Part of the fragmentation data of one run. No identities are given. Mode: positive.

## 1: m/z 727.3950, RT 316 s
masses = { 165.0092,189.0434,199.0670,203.0588,211.0644,213.0785,215.0596,217.0738,219.0874,223.0641,227.0565,229.0747,231.0908,233.0705,239.0594,239.0939,241.0759,245.0698,247.0846,248.0877,253.0751,255.0896,257.0712,257.1052,259.0840,265.0769,271.0857,273.1003,275.0802,283.0862,285.0987,289.0975,349.1675,365.1609,367.1802,383.1843 };
heights = { 5,9,7,6,16,6,13,27,6,7,9,57,18,14,6,6,13,7,100,14,9,20,19,9,36,6,19,38,9,18,7,6,8,9,5,15 };

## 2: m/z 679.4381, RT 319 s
masses = { 159.1186,207.0991,208.1062,221.1131,259.0889,317.2135,331.1863,333.2019,334.2047,335.2175,336.2217,337.2243,349.1995,350.2071,351.1830,365.1662,367.2054,368.2095,369.1934,370.2013,383.1685,677.3865 };
heights = { 1,12,1,3,1,1,1,33,7,100,23,6,4,2,4,1,6,1,5,1,1,1 };

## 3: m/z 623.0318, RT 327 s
masses = { 269.9376,287.9473,289.9429,291.9389,329.9593,331.9537,351.9604,393.9693,395.9680,413.9755,415.9708,455.9865,457.9821,475.9935,477.9894,478.9883,540.0057,541.0087,558.0166,559.0193,623.0322 };
heights = { 4,5,6,5,5,11,9,22,4,14,14,21,5,24,37,5,100,12,33,5,96 };

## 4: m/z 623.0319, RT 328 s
masses = { 287.9477,289.9416,291.9378,311.9463,329.9576,331.9531,333.9474,351.9597,373.9644,393.9703,413.9755,415.9727,455.9860,457.9832,475.9929,477.9890,478.9870,540.0059,541.0085,558.0167,559.0192,623.0316 };
heights = { 4,7,4,4,4,11,4,8,4,21,15,14,18,6,22,37,5,100,10,30,4,95 };

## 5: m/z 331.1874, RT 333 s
masses = { 95.0894,118.0769,133.1069,137.0958,145.0509,145.1037,149.1346,153.1308,161.0955,163.1170,165.1169,177.1248,179.1112,185.1324,195.1164,202.1085,203.0356,211.0719,222.1295,271.2011,282.0551,284.0626,285.0721,286.0775,295.2248,296.0634,297.0700,299.0516,313.0691,314.0074,314.0786,315.0818,316.0717,317.0674,329.0994,331.1859 };
heights = { 11,5,7,8,6,7,9,5,6,5,5,5,5,6,6,5,5,5,4,5,4,5,27,7,5,27,5,7,19,5,100,27,8,6,34,64 };

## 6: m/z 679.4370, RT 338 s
masses = { 183.1009,185.1336,193.0789,194.0912,195.1025,207.1000,215.0978,219.1040,220.1048,221.1146,222.1150,223.0939,224.1318,225.1109,233.1197,239.1267,247.0894,251.1283,263.1248,264.1310,267.0824,281.1560,289.1832,301.1740,317.2063,333.2017,334.2106,335.2093,349.1983,350.1997,351.2141,352.2190,353.2209,367.1840,369.2087,677.4218 };
heights = { 8,4,6,7,13,35,5,5,11,43,7,6,5,11,4,7,6,26,21,6,4,5,4,5,4,39,4,6,45,11,100,8,5,20,8,7 };

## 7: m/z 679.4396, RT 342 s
masses = { 121.1044,137.0952,149.0986,157.1015,164.0841,166.0976,167.1031,179.1052,191.1087,193.0896,195.1012,196.1069,207.1021,213.1076,213.1654,220.1088,221.1168,223.0950,223.1361,224.0941,237.1097,238.1091,247.0893,251.1262,263.1235,305.1748,331.1853,333.1686,333.2036,334.2138,349.1930,351.2126,352.2157,353.2201,367.2056,369.1914 };
heights = { 4,4,3,3,4,11,3,19,5,5,100,14,9,7,3,3,14,40,3,3,30,5,5,10,4,3,4,3,7,6,12,90,15,4,4,7 };

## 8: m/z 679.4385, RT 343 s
masses = { 109.1023,137.1347,149.1293,177.1651,179.0665,179.1504,183.1344,193.0820,195.1009,197.1552,207.0984,211.1721,219.1716,221.1176,223.0933,233.1151,237.1095,237.1846,249.1082,251.1253,257.2271,275.2327,285.0983,293.2465,294.2511,321.2417,333.2028,334.2047,335.2209,339.1903,339.2472,349.1950,351.2153,352.2151,353.2193,361.2311 };
heights = { 5,6,5,5,4,9,6,5,10,7,6,4,6,12,19,5,14,5,5,16,7,16,5,52,18,5,25,10,6,5,6,11,100,23,7,9 };

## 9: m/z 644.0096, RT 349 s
masses = { 107.0532,128.0630,135.1122,173.0534,173.1325,175.0858,177.0596,187.1169,193.1241,195.0998,207.1722,211.1408,229.0800,247.1390,261.1537,282.9984,290.1688,293.2112,294.2194,309.1757,315.1947,316.2036,319.0809,329.1829,331.1918,332.1960,332.3247,333.2023,334.2031,335.2101,337.1777,343.1815,371.0851,385.1943,405.2285,644.0015 };
heights = { 3,3,3,3,3,3,3,6,5,6,3,5,4,3,5,3,3,7,6,3,23,4,3,3,6,3,4,100,15,9,4,3,3,3,3,6 };

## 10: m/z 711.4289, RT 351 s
masses = { 107.0122,121.0273,149.0600,151.0370,151.0748,163.1116,165.0553,165.0928,166.0983,167.1026,177.0905,179.0663,179.1060,189.0867,191.1036,194.0942,194.1297,195.1000,196.1027,197.1001,206.0924,207.1010,221.1147,222.1221,233.1150,234.1160,247.0877,249.1101,250.1176,251.1261,252.1279,279.1193,285.1022,367.2078,368.2126,369.2133 };
heights = { 5,2,2,3,2,3,2,1,8,1,1,2,5,1,8,2,5,100,9,2,1,10,34,7,18,2,1,4,5,30,5,13,1,74,13,2 };

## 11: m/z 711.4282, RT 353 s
masses = { 107.0139,123.0815,135.0816,149.0590,151.0366,151.0736,152.0813,163.1136,165.0876,166.0989,177.0563,179.0662,179.1069,181.0839,189.0875,191.1047,193.0825,194.1282,195.1001,205.1211,207.1010,209.1112,221.1154,222.1215,233.1152,249.1121,250.1163,251.1262,252.1297,269.1187,279.1200,285.1006,365.2345,367.2082,368.2116,369.2091 };
heights = { 9,2,2,2,3,3,3,4,3,9,1,2,2,1,1,10,1,8,10,1,9,3,44,5,18,5,4,40,5,1,21,2,3,100,17,3 };

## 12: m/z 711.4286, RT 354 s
masses = { 107.0131,123.0769,137.0572,149.0637,163.1077,166.0995,175.1188,179.0649,184.0782,184.1034,189.0901,191.1040,194.1292,195.0974,207.0990,208.1013,221.1140,222.1191,233.1136,247.0869,249.1113,250.1171,251.1256,252.1329,253.1309,256.0955,279.1194,280.1307,285.0930,365.2373,365.2834,366.2261,367.2080,368.2118,369.2117,709.3558 };
heights = { 6,3,2,3,6,12,2,3,2,4,3,8,4,3,17,2,45,6,22,5,9,6,37,5,2,2,24,2,3,3,2,3,100,20,4,3 };

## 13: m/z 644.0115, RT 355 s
masses = { 109.1052,132.1048,133.1053,149.0896,149.1319,159.1192,161.0605,162.1071,173.1247,175.1119,185.0980,189.0945,190.0978,191.1137,195.1219,203.0721,207.1005,208.1737,243.0920,246.1917,253.1345,277.2152,289.2001,291.1589,313.1771,329.2029,330.1959,333.1588,333.2032,334.2113,349.1984,350.1682,363.1454,401.2202,569.3389,602.0236 };
heights = { 6,7,6,5,8,6,9,6,6,9,7,10,6,6,11,6,11,9,6,6,6,8,7,8,9,5,7,7,100,34,7,6,6,6,6,10 };

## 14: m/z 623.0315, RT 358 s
masses = { 125.9932,245.9374,269.9377,287.9477,289.9425,290.9268,291.9392,309.9492,311.9449,329.9551,331.9533,333.9487,351.9588,353.9550,373.9637,391.9739,393.9693,395.9660,413.9771,415.9714,455.9871,457.9828,475.9923,477.9881,478.9860,540.0047,541.0079,558.0157,559.0172,623.0313 };
heights = { 3,4,5,4,8,4,4,4,3,5,12,3,9,5,4,4,23,5,17,14,19,7,25,37,4,100,12,36,5,90 };

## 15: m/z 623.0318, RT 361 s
masses = { 289.9436,331.9536,333.9482,351.9605,353.9567,393.9707,413.9764,415.9706,455.9873,457.9848,475.9932,477.9876,478.9876,540.0049,541.0088,558.0162,559.0178,623.0302 };
heights = { 5,9,4,7,5,18,14,12,19,7,20,37,4,94,12,31,4,100 };

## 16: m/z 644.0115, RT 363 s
masses = { 102.0703,111.0807,130.1268,151.0818,153.0882,161.1014,177.0569,197.0851,203.1036,219.1010,269.1909,294.2171,295.2393,301.2108,315.2035,319.2167,328.1549,329.1511,331.1378,332.1482,333.1522,333.2024,334.1686,346.3183,347.1433,347.1776,347.2217,349.1953,349.2356,350.1631,351.1592,351.2330,352.1762,474.3156,641.3960,644.0070 };
heights = { 9,11,7,9,9,17,10,8,8,8,7,12,8,8,8,19,9,9,7,28,67,9,10,7,7,11,13,13,33,31,100,7,8,9,9,11 };

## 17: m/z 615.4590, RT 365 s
masses = { 135.0866,147.1199,153.1301,159.1157,166.0982,174.1407,177.0947,187.1489,193.0826,207.0910,231.1059,249.1007,251.1301,259.2025,267.1741,271.1327,277.1477,286.1215,300.2933,301.2168,302.2191,315.1904,319.1752,319.2221,320.2297,321.2051,323.2283,331.1981,333.2028,335.2282,359.2105,407.1985,416.9772,421.2392,573.4023,613.4110 };
heights = { 5,3,2,2,3,2,2,3,2,3,3,3,3,3,3,3,3,3,2,19,8,2,4,100,19,3,3,2,3,3,2,2,2,3,2,3 };

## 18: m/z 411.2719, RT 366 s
masses = { 97.9968,102.0661,105.0767,111.0834,113.0174,125.1018,131.0794,139.0384,142.1639,149.0243,150.0229,156.0394,169.0126,169.0495,175.1151,183.0600,185.1363,196.1078,205.0390,211.0894,215.1698,225.1180,232.0639,233.0453,239.1830,243.1810,275.2353,281.1358,282.1397,306.2162,335.1807,353.1725,353.2020,393.2736,409.2318,411.2675 };
heights = { 4,3,4,7,3,3,4,3,3,4,4,9,3,29,3,9,3,4,3,5,4,5,3,3,3,4,4,100,22,4,5,4,6,5,3,3 };

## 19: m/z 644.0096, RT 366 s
masses = { 107.0925,133.1026,135.0784,175.1497,189.1666,201.1581,203.1151,205.1181,206.1280,207.0989,207.1294,223.1258,238.1193,247.1293,257.1092,275.1234,277.2095,287.1203,287.1671,315.1976,316.1986,331.1868,331.2235,333.2020,334.2054,335.2160,349.1349,351.1062,351.1809,353.1987,353.2755,367.1692,369.1985,432.3732,435.2099,644.0178 };
heights = { 3,4,15,4,3,3,5,4,100,6,2,3,3,9,4,5,3,5,4,7,3,5,3,47,13,41,3,4,6,3,3,4,7,3,2,5 };

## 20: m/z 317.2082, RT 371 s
masses = { 105.0741,107.0548,107.0928,115.0588,119.0859,121.1028,129.0796,131.0886,132.0922,133.1036,147.0813,149.0614,149.0978,150.1051,153.1665,156.0873,157.1046,159.1170,171.1199,173.1292,175.1339,179.1072,183.1181,185.1310,187.1451,189.1560,191.1090,197.1325,203.1408,215.1376,216.1862,243.2064,247.0919,252.1859,253.1968,317.2072 };
heights = { 7,5,6,4,5,11,4,6,12,9,7,5,7,5,4,5,5,7,7,6,5,4,5,6,7,7,7,13,4,6,6,7,7,6,5,100 };

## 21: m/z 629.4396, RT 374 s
masses = { 135.0812,161.1006,173.1338,205.1208,207.0999,208.1072,247.1308,248.1306,291.2299,317.2082,318.2117,319.2135,323.1827,333.1780,335.2181,336.2244,337.1600,339.1902,351.1823,352.1871,355.1802,369.1956,370.1946,627.4147,627.4852 };
heights = { 1,1,1,1,10,1,14,2,2,100,17,3,1,2,26,7,1,2,10,3,1,10,2,1,1 };

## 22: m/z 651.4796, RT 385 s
masses = { 145.1025,161.0967,167.1033,175.1143,184.0756,203.1794,207.1011,211.0951,219.1356,221.1192,223.1089,225.1248,232.1181,235.1310,236.1343,247.1305,261.2197,273.1107,275.1144,301.1852,301.2159,303.1898,304.1820,319.2209,323.1491,326.2148,335.1497,335.2133,337.2333,338.2381,339.1843,366.2033,371.2046,373.2212,649.4083,649.4482 };
heights = { 5,3,4,3,4,4,4,3,2,4,3,2,3,100,18,3,3,3,5,3,4,4,2,9,3,3,3,4,49,10,4,2,3,3,3,3 };

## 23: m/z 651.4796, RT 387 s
masses = { 165.0887,166.0969,167.1032,176.1171,177.1254,178.1292,183.0998,195.1007,195.1360,196.1393,207.1001,221.1156,235.1316,247.0846,319.2238,320.2275,337.2340,338.2378,339.2420,353.1987,371.2110 };
heights = { 1,7,1,1,60,7,1,7,11,1,4,3,2,2,8,2,100,19,2,2,1 };

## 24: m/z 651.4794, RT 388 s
masses = { 166.0981,176.1198,177.1254,178.1283,184.1055,195.1000,195.1355,207.0995,208.1026,221.1146,229.0787,235.1297,247.0880,303.2257,319.2227,320.2262,335.2273,337.2340,338.2370,339.2407,353.1951,371.2095 };
heights = { 6,1,45,4,1,5,7,100,10,2,2,2,2,1,9,3,1,91,19,3,2,2 };

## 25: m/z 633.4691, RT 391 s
masses = { 207.1001,208.1012,317.2072,319.2236,320.2265,321.2288,337.2347,338.2408,353.2012 };
heights = { 21,2,2,100,20,2,6,1,1 };

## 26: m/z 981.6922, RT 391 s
masses = { 107.0906,157.0980,185.1339,191.1068,207.1003,211.0652,219.0920,229.0748,234.1298,241.0735,247.0849,248.0888,251.1248,259.0874,275.0817,303.2274,311.1177,319.2266,335.1901,351.1859,353.2011,354.2000,369.1827,371.2115,372.2284,375.1740,383.1769,425.1953,482.2259,495.2712,497.2974,529.2884,615.3320,663.4374,685.4252,976.3590 };
heights = { 5,5,8,7,8,10,7,24,5,5,100,8,6,11,5,5,5,5,11,4,71,21,7,51,7,6,8,7,4,4,5,10,5,6,12,4 };

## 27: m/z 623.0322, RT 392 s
masses = { 247.9309,269.9375,287.9474,289.9443,290.9273,291.9383,309.9507,311.9500,329.9599,331.9534,333.9502,351.9601,353.9556,373.9621,393.9702,395.9642,411.9783,413.9770,415.9723,416.9603,455.9862,457.9815,475.9943,477.9900,478.9907,540.0052,541.0095,558.0167,559.0213,623.0324 };
heights = { 3,4,5,7,5,4,3,3,4,11,4,8,4,6,24,5,4,16,16,3,21,8,24,38,5,100,11,36,4,86 };

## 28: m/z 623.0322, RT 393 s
masses = { 269.9380,287.9474,289.9413,291.9378,331.9534,333.9516,351.9590,353.9550,393.9695,395.9669,413.9747,415.9713,455.9863,457.9810,475.9930,477.9881,478.9923,540.0049,541.0084,558.0165,559.0215,623.0313 };
heights = { 4,4,6,5,10,4,9,4,22,4,14,13,21,4,24,42,5,94,12,30,4,100 };

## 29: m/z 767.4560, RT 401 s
masses = { 207.1007,223.0939,263.1253,277.1401,323.1432,333.1977,335.1498,335.2158,349.1624,389.2280,391.2096,405.2235,423.2322,435.2302,445.2563,446.2528,447.2340,448.2349,449.2514,459.2742,461.2511,462.2535,463.2342,475.2631,501.2405,519.2573,533.2695,573.3388,574.3420,587.3593,589.3288,607.3429,608.3407,621.3627,679.3629,767.4575 };
heights = { 36,15,32,16,15,30,20,12,25,12,14,13,12,18,39,15,100,25,16,29,74,24,14,16,15,40,11,53,16,18,14,62,21,30,12,51 };

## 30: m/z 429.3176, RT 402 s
masses = { 105.0739,107.0924,109.0447,111.0838,119.0867,133.1071,135.1196,137.1304,142.0885,143.0933,145.0989,147.1193,149.1382,160.1199,161.1026,171.0859,171.1172,172.1271,173.0946,185.1325,187.1140,192.1868,199.1118,213.1690,215.1766,217.1773,238.1646,239.1803,240.1553,253.0604,273.2271,279.2098,311.2863,366.2858,391.2983,429.3198 };
heights = { 7,4,3,4,5,6,5,6,4,4,5,5,5,4,6,5,9,4,11,4,4,7,4,7,5,4,4,4,5,4,4,4,5,4,5,100 };

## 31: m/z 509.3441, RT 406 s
masses = { 97.0663,104.1080,119.0517,135.1202,137.1003,145.0635,151.1659,163.0755,163.1089,175.1100,191.1185,203.1113,207.0985,208.1040,211.1536,213.0747,227.1023,256.1535,256.2782,264.0880,275.2573,279.1417,283.2692,319.2159,338.2747,339.2282,341.9777,345.2452,350.1385,361.2622,372.7827,376.0043,377.1836,453.2019,454.2183,467.3188 };
heights = { 4,4,4,5,4,4,4,4,5,4,4,4,100,22,4,4,4,5,4,4,5,5,9,4,4,4,4,4,4,5,4,4,6,4,7,4 };

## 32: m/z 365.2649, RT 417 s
masses = { 95.0902,102.0635,109.1018,137.1352,149.1047,151.1114,157.1036,159.0824,160.0213,168.1412,173.1588,183.9632,195.1018,215.1815,221.1141,225.0570,235.1290,236.1364,237.1441,247.1691,253.1560,256.2584,273.1085,289.2521,324.2874 };
heights = { 6,6,5,4,4,5,4,4,5,4,5,5,4,4,4,6,100,12,4,5,4,5,4,7,30 };

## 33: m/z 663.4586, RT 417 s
masses = { 124.0300,135.1163,170.1207,213.1256,221.1127,222.1147,223.0917,235.1275,239.1257,241.1964,250.1167,252.1233,259.1715,263.1246,275.1187,275.1636,277.2168,280.1685,285.2257,305.1829,317.2234,321.1213,321.1958,321.2339,335.2226,349.1602,351.1512,489.3395,503.3372,533.3002,575.3594,622.0286,644.4454,660.4448,661.4255,663.4644 };
heights = { 3,4,2,3,4,3,5,3,3,3,5,2,3,4,3,3,4,2,2,3,3,2,4,5,8,3,4,3,3,3,5,13,3,3,6,100 };

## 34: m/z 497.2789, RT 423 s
masses = { 105.0776,109.1066,137.1002,141.0696,149.0967,156.0957,172.0630,173.0916,175.1166,179.1865,182.0999,185.1338,199.1537,209.1941,211.1515,217.1363,233.1939,235.0483,243.1651,245.0927,251.0499,253.0562,259.0916,263.1675,299.1741,313.2053,353.1613,355.2185,441.2189,442.2118,443.3797,477.2811,495.3260,497.2771 };
heights = { 6,6,6,5,5,5,5,6,6,5,5,6,6,5,9,5,8,14,6,5,5,5,5,6,6,6,5,5,61,9,5,7,5,100 };

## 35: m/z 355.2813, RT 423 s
masses = { 95.0903,111.0849,117.0769,123.0982,131.0847,137.1336,147.0118,149.1021,156.0700,163.0816,188.0675,228.1182,229.9751,237.1089,291.0991,296.3230,313.2852,336.3615,338.3831,355.2827 };
heights = { 5,3,5,2,2,2,3,4,3,2,2,3,3,3,5,7,5,9,9,100 };

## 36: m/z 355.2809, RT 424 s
masses = { 117.0737,121.1006,133.1043,137.0609,137.1324,142.0772,145.0564,145.1067,152.1519,161.0095,166.8866,167.1069,181.0557,209.1567,210.1780,218.1980,229.0555,229.0905,230.1390,231.1545,287.1192,290.2843,303.1894,315.1303,336.3594,340.3594,355.2825 };
heights = { 5,8,5,6,5,5,5,5,6,5,5,7,5,5,5,7,4,6,6,4,5,4,5,6,19,7,100 };

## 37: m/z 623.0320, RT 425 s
masses = { 269.9349,287.9467,289.9451,331.9536,351.9593,353.9548,373.9629,393.9690,413.9760,415.9701,455.9868,457.9836,475.9931,477.9884,478.9909,540.0059,541.0081,558.0162,559.0187,623.0315 };
heights = { 4,5,6,10,8,4,4,21,16,14,20,7,26,37,4,100,11,34,4,96 };

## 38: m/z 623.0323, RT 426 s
masses = { 269.9383,287.9473,289.9436,291.9384,331.9531,333.9499,351.9604,353.9562,393.9714,395.9688,413.9756,415.9699,455.9863,457.9812,475.9933,477.9893,478.9921,540.0065,541.0085,558.0168,559.0181,623.0322 };
heights = { 5,5,7,4,9,3,8,5,21,5,13,12,21,7,23,37,4,99,12,33,3,100 };

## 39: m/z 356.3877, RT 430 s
masses = { 96.0579,100.1147,107.0912,110.0989,113.0631,135.0894,141.0710,165.0865,184.0644,187.1103,193.1537,204.1385,282.3027,284.3261,296.3304,297.3365,338.3774,338.8913,339.3319,339.3819,340.3860,354.3768,354.4104,356.3885 };
heights = { 1,6,2,1,2,1,1,1,1,2,1,1,2,1,26,5,100,1,2,20,2,8,10,20 };

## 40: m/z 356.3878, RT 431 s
masses = { 100.1171,101.1179,106.0734,109.1071,111.0751,130.0699,131.0913,135.0851,165.0996,166.0540,187.1058,223.1445,237.0402,243.0110,282.3146,294.3202,296.3298,297.3322,338.2991,338.3758,339.3792,340.3743,354.3753,354.4091,356.3869 };
heights = { 6,1,1,1,1,1,2,1,1,1,1,1,1,1,1,1,38,11,1,100,27,2,7,16,16 };

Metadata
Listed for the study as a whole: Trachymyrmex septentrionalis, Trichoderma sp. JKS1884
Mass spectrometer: maXis
Time: day 0
Extract: dichloromethane:methanol 2:1
Material: fungus garden
Treatment: untreated (dry)
Project: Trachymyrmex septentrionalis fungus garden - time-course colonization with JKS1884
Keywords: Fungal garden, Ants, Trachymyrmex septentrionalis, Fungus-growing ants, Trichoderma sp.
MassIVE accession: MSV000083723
